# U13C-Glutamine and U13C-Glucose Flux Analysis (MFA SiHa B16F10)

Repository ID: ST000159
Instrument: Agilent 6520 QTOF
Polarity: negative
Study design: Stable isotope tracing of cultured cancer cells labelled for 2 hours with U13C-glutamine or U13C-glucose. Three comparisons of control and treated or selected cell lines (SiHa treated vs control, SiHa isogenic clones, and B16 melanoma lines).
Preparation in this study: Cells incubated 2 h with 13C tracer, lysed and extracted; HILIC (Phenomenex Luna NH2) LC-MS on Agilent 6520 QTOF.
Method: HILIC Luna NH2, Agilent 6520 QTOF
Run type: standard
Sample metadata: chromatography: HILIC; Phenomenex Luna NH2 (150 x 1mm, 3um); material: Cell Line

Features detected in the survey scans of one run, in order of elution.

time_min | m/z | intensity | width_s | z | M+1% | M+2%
2.53 | 982.998 | 2.5e3 | 25 | - | - | -
2.53 | 1001.920 | 2.5e3 | 35 | - | - | -
2.53 | 450.932 | 2.4e3 | 4 | - | - | -
2.53 | 645.536 | 2.4e3 | 8 | 1 | 49 | -
2.53 | 404.982 | 2.4e3 | 4 | - | - | -
2.53 | 587.324 | 2.0e3 | 8 | - | - | -
2.53 | 306.907 | 1.9e3 | 4 | - | - | -
2.53 | 286.101 | 1.8e3 | 20 | - | - | -
2.53 | 196.994 | 1.8e3 | 16 | - | - | -
2.53 | 377.273 | 1.6e3 | 28 | - | - | -
2.53 | 413.103 | 1.4e3 | 9 | - | - | -
2.53 | 727.995 | 1.4e3 | 17 | - | - | -
2.53 | 356.997 | 1.2e3 | 8 | - | - | -
2.53 | 365.112 | 1.0e3 | 6 | - | - | -
2.53 | 298.049 | 9.9e2 | 8 | - | - | -
2.55 | 283.085 | 2.0e3 | 18 | - | - | -
2.55 | 635.211 | 1.7e3 | 15 | 1 | 52 | 57
2.55 | 257.085 | 1.4e3 | 8 | - | - | -
2.55 | 396.866 | 1.3e3 | 6 | - | - | -
2.55 | 138.933 | 1.2e3 | 10 | - | - | -
2.55 | 519.111 | 1.2e3 | 17 | - | - | -
2.55 | 338.896 | 1.1e3 | 21 | - | - | -
2.55 | 335.903 | 1.1e3 | 45 | - | - | -
2.55 | 469.213 | 1.1e3 | 7 | - | - | -
2.56 | 451.159 | 1.4e3 | 7 | - | - | -
2.58 | 349.077 | 1.3e3 | 17 | - | - | -
2.58 | 121.037 | 1.2e3 | 6 | - | - | -
2.63 | 393.099 | 1.9e3 | 12 | - | - | -
2.63 | 171.139 | 1.2e3 | 78 | - | - | -
2.66 | 1041.041 | 1.7e3 | 65 | - | - | -
2.66 | 444.134 | 1.0e3 | 25 | - | - | -
2.66 | 432.263 | 9.9e2 | 8 | - | - | -
2.68 | 409.093 | 1.6e3 | 18 | 1 | 24 | -
2.70 | 325.033 | 2.4e3 | 21 | - | - | -
2.70 | 337.898 | 1.4e3 | 29 | - | - | -
2.70 | 327.032 | 1.2e3 | 32 | - | - | -
2.70 | 894.943 | 9.9e2 | 18 | - | - | -
2.71 | 994.938 | 1.8e3 | 17 | - | - | -
2.71 | 241.074 | 1.1e3 | 9 | - | - | -
2.71 | 116.961 | 9.8e2 | 41 | - | - | -
